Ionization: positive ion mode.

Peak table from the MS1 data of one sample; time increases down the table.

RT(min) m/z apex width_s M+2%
0.09 272.929 5.7e3 4 -
0.11 177.950 8.5e3 4 -
0.13 279.092 8.1e3 6 -
0.14 220.023 6.8e3 3 -
0.18 177.947 8.6e3 10 -
0.18 279.092 7.5e3 4 -
0.19 272.929 6.0e3 3 -
0.22 273.955 1.5e4 2 -
0.24 232.927 7.0e3 3 -
0.25 279.089 8.6e3 3 -
0.26 272.933 6.9e3 11 -
0.27 295.116 1.8e4 2 -
0.27 297.112 1.1e4 2 -
0.27 232.924 6.8e3 3 -
0.27 231.904 6.2e3 2 -
0.27 265.143 2.1e4 1 -
0.27 305.146 1.1e4 2 -
0.27 259.140 8.1e3 2 -
0.27 279.092 6.7e3 2 -
0.28 267.139 8.9e3 2 -
0.28 290.944 8.6e3 2 -
0.28 185.021 7.2e3 1 -
0.29 129.135 4.4e4 2 -
0.29 112.109 2.8e4 3 -
0.29 139.985 7.8e3 14 -
0.29 146.162 2.1e4 2 -
0.30 274.961 8.2e3 2 -
0.30 187.054 3.4e4 2 -
0.30 257.975 2.4e4 2 -
0.30 126.995 1.1e4 2 -
0.30 168.022 8.8e3 2 -
0.30 145.006 8.5e3 2 -
0.30 274.965 7.8e3 7 -
0.30 186.033 5.9e3 2 -
0.31 82.012 4.3e4 2 -
0.31 225.985 3.8e4 1 -
0.31 151.033 3.6e4 2 -
0.31 178.120 2.4e4 2 -
0.31 169.043 2.3e4 1 -
0.31 239.966 2.3e4 2 -
